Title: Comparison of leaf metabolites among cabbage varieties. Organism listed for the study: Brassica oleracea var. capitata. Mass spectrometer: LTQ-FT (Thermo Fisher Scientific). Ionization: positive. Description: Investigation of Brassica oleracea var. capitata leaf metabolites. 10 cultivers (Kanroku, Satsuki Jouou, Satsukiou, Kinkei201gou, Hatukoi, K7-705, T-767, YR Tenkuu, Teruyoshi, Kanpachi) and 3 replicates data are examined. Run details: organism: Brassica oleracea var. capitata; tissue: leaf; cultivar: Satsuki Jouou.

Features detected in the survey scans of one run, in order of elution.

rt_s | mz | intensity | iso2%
2487 | 610.210 | 1.1e4 | -
2487 | 726.344 | 9.7e3 | -
2489 | 767.486 | 1.1e4 | -
2489 | 235.186 | 6.9e3 | -
2491 | 852.561 | 1.7e4 | -
2491 | 1124.722 | 1.5e4 | -
2491 | 710.473 | 1.1e4 | -
2492 | 541.281 | 3.1e4 | -
2492 | 359.261 | 1.1e4 | -
2492 | 341.250 | 1.0e4 | -
2492 | 338.334 | 9.4e3 | -
2494 | 695.465 | 2.7e4 | -
2494 | 315.093 | 1.7e4 | -
2494 | 835.518 | 1.3e4 | -
2494 | 778.499 | 1.2e4 | -
2496 | 309.997 | 1.9e4 | -
2496 | 377.047 | 9.2e3 | -
2496 | 811.877 | 9.2e3 | -
2496 | 555.175 | 6.9e3 | -
2498 | 358.368 | 3.4e4 | -
2498 | 253.086 | 2.1e4 | -
2498 | 540.605 | 1.5e4 | -
2498 | 378.048 | 7.3e3 | -
2500 | 327.271 | 1.7e4 | -
2500 | 469.339 | 9.8e3 | -
2500 | 546.278 | 7.9e3 | -
2502 | 338.341 | 5.6e4 | -
2502 | 382.029 | 2.9e4 | -
2502 | 1104.706 | 1.2e4 | -
2502 | 709.447 | 1.0e4 | -
2503 | 383.367 | 1.9e4 | -
2503 | 1101.769 | 7.5e3 | -
2505 | 495.114 | 1.5e4 | -
2505 | 378.018 | 1.1e4 | -
2505 | 780.556 | 9.3e3 | -
2507 | 376.022 | 1.1e4 | -
2507 | 726.494 | 7.7e3 | -
2509 | 496.355 | 1.0e4 | -
2511 | 223.560 | 1.0e4 | -
2511 | 540.937 | 7.3e3 | -
2513 | 496.333 | 2.5e4 | -
2513 | 496.347 | 1.8e4 | -
2513 | 726.377 | 1.0e4 | -
2513 | 835.518 | 9.5e3 | -
2513 | 1118.792 | 9.2e3 | -
2514 | 381.035 | 4.0e4 | -
2514 | 1495.735 | 1.7e4 | -
2514 | 315.093 | 1.7e4 | -
2514 | 480.157 | 1.6e4 | -
2514 | 545.943 | 1.2e4 | -
2514 | 753.553 | 1.1e4 | -
2514 | 198.185 | 1.0e4 | -
2516 | 266.232 | 3.6e4 | -
2516 | 382.029 | 3.1e4 | -
2516 | 609.237 | 1.1e4 | -
2516 | 1119.767 | 9.3e3 | -
2516 | 1146.754 | 8.5e3 | -
2518 | 779.542 | 3.8e4 | -
2518 | 728.366 | 1.3e4 | -
2520 | 605.381 | 1.1e4 | -
2522 | 315.093 | 1.4e4 | -
2522 | 1218.776 | 1.2e4 | -
2522 | 1104.707 | 1.2e4 | -
2522 | 447.250 | 8.9e3 | -
2524 | 308.000 | 3.0e4 | -
2524 | 641.270 | 1.7e4 | -
2524 | 608.267 | 9.5e3 | -
2524 | 641.402 | 8.7e3 | -
2524 | 552.355 | 7.3e3 | -
2524 | 811.440 | 6.9e3 | -
2525 | 266.232 | 3.4e4 | -
2525 | 223.564 | 1.3e4 | -
2525 | 745.502 | 1.2e4 | -
2525 | 612.290 | 1.2e4 | -
2525 | 554.155 | 6.9e3 | -
2527 | 469.353 | 5.3e4 | -
2527 | 224.185 | 1.3e4 | -
2527 | 640.286 | 1.1e4 | -
2527 | 726.391 | 9.5e3 | -
2527 | 833.500 | 6.8e3 | -
2529 | 253.086 | 2.1e4 | -
2529 | 610.272 | 1.5e4 | -
2529 | 249.206 | 1.2e4 | -
2529 | 378.018 | 1.0e4 | -
2529 | 1119.799 | 7.9e3 | -
2531 | 309.997 | 1.8e4 | -
2531 | 1219.777 | 1.1e4 | -
2531 | 540.603 | 1.1e4 | -
2531 | 1139.573 | 1.0e4 | -
2531 | 779.503 | 7.7e3 | -
2531 | 699.460 | 7.1e3 | -
2533 | 338.341 | 3.7e4 | -
2533 | 345.282 | 1.4e4 | -
2533 | 376.288 | 9.6e3 | -
2535 | 537.150 | 7.1e3 | -
2537 | 235.035 | 1.6e4 | -
2537 | 1125.617 | 1.2e4 | -
2537 | 629.381 | 9.5e3 | -
2537 | 583.392 | 7.6e3 | -
2537 | 857.519 | 7.6e3 | -
2538 | 308.000 | 2.3e4 | -
2538 | 379.029 | 1.6e4 | -
2538 | 1118.793 | 9.4e3 | -
2540 | 469.353 | 4.7e4 | -
2540 | 707.450 | 1.3e4 | -
2542 | 235.036 | 3.9e4 | -
2542 | 1495.740 | 1.8e4 | -
2542 | 835.517 | 1.0e4 | -
2544 | 1103.703 | 4.4e4 | -
2544 | 810.453 | 1.1e4 | -
2544 | 726.346 | 1.0e4 | -
2546 | 811.402 | 2.5e4 | -
2546 | 308.000 | 2.2e4 | -
2546 | 480.292 | 9.5e3 | -
2546 | 235.165 | 9.0e3 | -
2550 | 309.997 | 2.3e4 | -
2550 | 389.111 | 1.5e4 | -
2550 | 812.420 | 1.1e4 | -
2551 | 266.232 | 4.0e4 | -
2551 | 480.157 | 1.5e4 | -
2553 | 607.397 | 1.6e4 | -
2553 | 710.473 | 1.4e4 | -
2553 | 725.439 | 8.8e3 | -
2555 | 338.341 | 2.6e4 | -
2555 | 1142.657 | 9.3e3 | -
2557 | 551.351 | 2.8e4 | -
2557 | 309.997 | 1.8e4 | -
2557 | 378.018 | 1.5e4 | -
2557 | 1101.633 | 9.6e3 | -
2557 | 767.486 | 8.7e3 | -
2559 | 696.468 | 1.7e4 | -
2559 | 725.476 | 1.4e4 | -
2559 | 852.561 | 1.3e4 | -
2559 | 555.174 | 1.2e4 | -
2561 | 308.000 | 2.4e4 | -
2561 | 541.616 | 1.2e4 | -
2561 | 235.185 | 1.1e4 | -
2562 | 836.537 | 1.7e4 | -
2562 | 537.149 | 1.4e4 | -
2562 | 556.172 | 9.3e3 | -
2564 | 551.853 | 2.1e4 | -
2564 | 758.570 | 1.3e4 | -
2564 | 1218.776 | 1.2e4 | -
2566 | 712.491 | 9.8e3 | -
2566 | 579.365 | 7.2e3 | -
2570 | 469.353 | 4.0e4 | -
2570 | 541.281 | 3.2e4 | -
2570 | 726.392 | 1.2e4 | -
2570 | 710.472 | 1.2e4 | -
2570 | 1139.577 | 6.8e3 | -
2572 | 327.271 | 2.1e4 | -
2572 | 249.206 | 1.8e4 | -
2572 | 376.022 | 1.4e4 | -
2574 | 266.232 | 3.7e4 | -
2574 | 382.029 | 2.6e4 | -
2574 | 341.251 | 1.1e4 | -
2574 | 726.377 | 1.1e4 | -
2575 | 617.381 | 1.4e4 | -
2575 | 707.481 | 1.4e4 | -
2575 | 810.956 | 8.9e3 | -
2577 | 612.208 | 1.4e4 | -
2577 | 857.519 | 1.1e4 | -
2577 | 640.286 | 9.7e3 | -
2579 | 835.534 | 2.8e4 | -
2579 | 1315.738 | 1.4e4 | -
2579 | 1219.781 | 1.0e4 | -
2579 | 1125.607 | 9.5e3 | -
2579 | 727.493 | 9.3e3 | -
2581 | 308.000 | 2.8e4 | -
2581 | 753.551 | 1.6e4 | -
2581 | 672.468 | 1.4e4 | -
2581 | 1102.618 | 1.2e4 | -
2581 | 522.337 | 9.1e3 | -
2581 | 724.509 | 7.5e3 | -
2581 | 551.312 | 6.7e3 | -
2583 | 266.232 | 3.5e4 | -
2583 | 621.271 | 1.7e4 | -
2583 | 708.436 | 1.3e4 | -
2583 | 223.564 | 1.1e4 | -
2583 | 932.579 | 9.8e3 | -
2585 | 376.022 | 2.0e4 | -
2585 | 380.037 | 1.9e4 | -
2585 | 855.502 | 1.3e4 | -
2585 | 235.185 | 1.1e4 | -
2585 | 708.441 | 8.4e3 | -
2586 | 381.035 | 3.8e4 | -
2586 | 309.997 | 2.0e4 | -
2586 | 697.480 | 2.0e4 | -
2586 | 811.440 | 7.6e3 | -
2588 | 382.029 | 3.5e4 | -
2590 | 1125.612 | 1.3e4 | -
2590 | 610.273 | 1.3e4 | -
2590 | 612.289 | 9.1e3 | -
2590 | 669.449 | 8.5e3 | -
2590 | 611.265 | 7.4e3 | -
2592 | 932.631 | 5.2e4 | -
2594 | 850.543 | 1.5e4 | -
2594 | 778.523 | 9.7e3 | -
2594 | 559.341 | 9.7e3 | -
2595 | 551.351 | 3.2e4 | -
2595 | 308.000 | 2.3e4 | -
2595 | 309.997 | 2.2e4 | -
2595 | 345.282 | 1.7e4 | -
2595 | 377.047 | 1.6e4 | -
2595 | 810.436 | 1.5e4 | -
2595 | 378.018 | 1.5e4 | -
2595 | 592.501 | 1.4e4 | -
2595 | 541.615 | 1.3e4 | -
2595 | 609.316 | 7.6e3 | -
2597 | 932.609 | 1.0e4 | -
2599 | 811.902 | 1.2e4 | -
2599 | 198.185 | 1.1e4 | -
2599 | 725.438 | 1.0e4 | -
2599 | 1119.766 | 9.6e3 | -
2601 | 1123.716 | 2.8e4 | -
2601 | 624.423 | 8.7e3 | -
2601 | 916.608 | 8.4e3 | -
2603 | 707.449 | 1.5e4 | -
2603 | 596.475 | 1.4e4 | -
2603 | 626.277 | 8.7e3 | -
2603 | 551.329 | 8.2e3 | -
2605 | 380.037 | 2.2e4 | -
2605 | 1146.759 | 7.2e3 | -
2606 | 381.035 | 4.0e4 | -
2606 | 381.025 | 6.9e3 | -
2608 | 253.086 | 1.5e4 | -
2608 | 345.282 | 1.3e4 | -
2610 | 933.635 | 2.6e4 | -
2610 | 726.496 | 1.5e4 | -
2610 | 932.574 | 8.8e3 | -
2610 | 311.994 | 7.9e3 | -
2612 | 591.498 | 2.8e4 | -
2612 | 224.185 | 9.5e3 | -
2612 | 540.622 | 8.2e3 | -
2614 | 835.518 | 9.3e3 | -
2616 | 707.433 | 2.2e4 | -
2616 | 852.561 | 1.7e4 | -
2616 | 540.928 | 1.1e4 | -
2617 | 308.000 | 2.8e4 | -
2617 | 727.510 | 1.9e4 | -
2617 | 617.381 | 1.5e4 | -
2617 | 640.286 | 1.4e4 | -
2617 | 1102.640 | 7.3e3 | -
2621 | 1124.722 | 1.9e4 | -
2621 | 1139.698 | 8.8e3 | -
2623 | 778.501 | 7.4e3 | -
2625 | 1101.768 | 1.0e4 | -
2625 | 1123.536 | 8.0e3 | -
2627 | 249.206 | 1.7e4 | -
2627 | 915.604 | 1.5e4 | -
2627 | 836.538 | 1.2e4 | -
2627 | 383.367 | 1.1e4 | -
2627 | 389.111 | 1.0e4 | -
2628 | 266.232 | 3.5e4 | -
2628 | 309.997 | 2.4e4 | -
2628 | 1118.764 | 1.5e4 | -
2628 | 745.501 | 1.2e4 | -
2628 | 727.329 | 1.1e4 | -
2628 | 378.048 | 8.1e3 | -
2628 | 540.963 | 6.9e3 | -
2630 | 469.353 | 3.9e4 | -
2630 | 683.465 | 3.5e4 | -
2630 | 378.018 | 1.4e4 | -
2630 | 1219.780 | 1.0e4 | -
2630 | 741.471 | 8.9e3 | -
2632 | 694.452 | 1.4e4 | -
2632 | 224.186 | 9.0e3 | -
2634 | 249.206 | 1.5e4 | -
2636 | 540.956 | 7.3e3 | -
2638 | 811.902 | 1.1e4 | -
2638 | 1101.633 | 1.1e4 | -
2638 | 783.573 | 1.1e4 | -
2638 | 1134.747 | 1.0e4 | -
2638 | 612.289 | 6.8e3 | -
2639 | 253.086 | 1.6e4 | -
2639 | 669.448 | 1.2e4 | -
2641 | 541.281 | 3.7e4 | -
2641 | 470.357 | 2.1e4 | -
2641 | 1124.721 | 1.9e4 | -
2641 | 376.021 | 1.5e4 | -
2641 | 855.502 | 1.2e4 | -
2641 | 379.047 | 8.4e3 | -
2643 | 726.332 | 1.0e4 | -
2645 | 1124.537 | 9.0e3 | -
2646 | 696.469 | 1.1e4 | -
2646 | 537.149 | 1.0e4 | -
2646 | 377.048 | 9.1e3 | -
2648 | 758.571 | 9.4e3 | -
2650 | 1119.766 | 1.1e4 | -
2650 | 1125.608 | 1.0e4 | -
2650 | 725.439 | 8.7e3 | -
2650 | 769.502 | 8.4e3 | -
2652 | 1315.740 | 1.3e4 | -
2652 | 235.185 | 1.2e4 | -
2652 | 614.475 | 1.0e4 | -
2652 | 540.621 | 9.3e3 | -
2653 | 266.232 | 3.2e4 | -
2653 | 463.130 | 2.5e4 | -
2653 | 380.037 | 2.1e4 | -
2653 | 780.554 | 1.3e4 | -
2653 | 614.461 | 1.3e4 | -
2653 | 776.498 | 1.2e4 | -
2653 | 702.215 | 1.1e4 | -
2655 | 541.280 | 3.2e4 | -
2655 | 345.282 | 1.2e4 | -
2655 | 223.562 | 1.1e4 | -
2655 | 719.550 | 1.1e4 | -
2655 | 727.324 | 7.4e3 | -
2657 | 381.035 | 4.2e4 | -
2657 | 378.019 | 1.5e4 | -
2657 | 640.286 | 7.5e3 | -
2659 | 654.509 | 2.5e4 | -
2659 | 1019.748 | 9.9e3 | -
2662 | 613.459 | 3.5e4 | -
2662 | 308.000 | 2.9e4 | -
2662 | 613.472 | 2.6e4 | -
2662 | 757.526 | 1.7e4 | -
2662 | 496.257 | 1.6e4 | -
2662 | 1101.633 | 1.5e4 | -
2662 | 956.564 | 1.0e4 | -
2664 | 1133.743 | 2.9e4 | -
2664 | 468.441 | 1.5e4 | -
2664 | 975.544 | 1.4e4 | -
2664 | 810.956 | 1.3e4 | -
2664 | 1101.767 | 1.1e4 | -
2664 | 718.501 | 7.8e3 | -
2664 | 338.342 | 7.6e3 | -
2664 | 727.335 | 7.6e3 | -
2666 | 541.281 | 3.6e4 | -
2666 | 480.157 | 2.3e4 | -
2666 | 309.997 | 2.0e4 | -
2666 | 960.574 | 2.0e4 | -
2666 | 775.496 | 2.0e4 | -
2666 | 718.547 | 1.8e4 | -
2666 | 955.648 | 1.3e4 | -
2666 | 726.390 | 1.3e4 | -
2667 | 775.520 | 1.9e4 | -
2667 | 1102.618 | 1.1e4 | -
2667 | 598.492 | 9.1e3 | -
2667 | 335.258 | 8.2e3 | -
2667 | 469.339 | 8.0e3 | -
2669 | 939.596 | 1.4e4 | -
2671 | 954.558 | 4.7e4 | -
2671 | 717.470 | 1.1e4 | -
2671 | 1219.778 | 9.9e3 | -
2671 | 376.051 | 7.4e3 | -
2673 | 266.232 | 3.6e4 | -
2673 | 327.271 | 2.3e4 | -
2673 | 1146.755 | 1.2e4 | -
2673 | 614.508 | 9.4e3 | -
2674 | 937.531 | 1.1e4 | -
2674 | 1125.606 | 7.1e3 | -
2676 | 613.494 | 3.1e4 | -
2676 | 308.000 | 2.6e4 | -
2676 | 955.561 | 2.6e4 | -
2676 | 309.998 | 2.3e4 | -
2676 | 723.459 | 1.5e4 | -
2676 | 617.381 | 1.4e4 | -
2676 | 609.238 | 1.3e4 | -
2678 | 545.943 | 1.3e4 | -
2678 | 253.085 | 9.1e3 | -
2678 | 976.546 | 8.3e3 | -
2680 | 1279.208 | 1.9e4 | -
2680 | 655.513 | 1.3e4 | -
2680 | 377.047 | 1.1e4 | -
2680 | 1140.577 | 8.7e3 | -
2680 | 1019.749 | 8.2e3 | -
2682 | 595.472 | 2.6e4 | -
2682 | 1495.743 | 2.0e4 | -
2682 | 541.614 | 1.2e4 | -
2682 | 1118.794 | 8.3e3 | -
2683 | 605.381 | 2.2e4 | -
2683 | 613.504 | 1.7e4 | -
2683 | 716.458 | 9.0e3 | -
2683 | 725.439 | 7.4e3 | -
2685 | 1124.722 | 2.3e4 | -
2685 | 782.570 | 1.8e4 | -
2685 | 1104.707 | 1.4e4 | -
2685 | 1118.764 | 1.3e4 | -
2685 | 224.185 | 1.2e4 | -
2685 | 959.649 | 9.5e3 | -
2685 | 758.529 | 7.3e3 | -
2685 | 309.994 | 6.7e3 | -
2687 | 617.514 | 1.9e4 | -
2687 | 1123.534 | 1.2e4 | -
2689 | 959.570 | 2.8e4 | -
2689 | 1119.652 | 1.6e4 | -
2689 | 391.284 | 9.7e3 | -
2689 | 959.522 | 9.4e3 | -
2689 | 663.454 | 9.0e3 | -
2690 | 957.625 | 1.5e4 | -
2690 | 1125.726 | 9.5e3 | -
2692 | 308.000 | 2.9e4 | -
2692 | 463.130 | 2.7e4 | -
2692 | 696.468 | 1.3e4 | -
2694 | 1132.739 | 3.9e4 | -
2694 | 610.296 | 1.3e4 | -
2694 | 253.086 | 1.2e4 | -
2694 | 223.563 | 1.1e4 | -
2694 | 239.211 | 8.1e3 | -
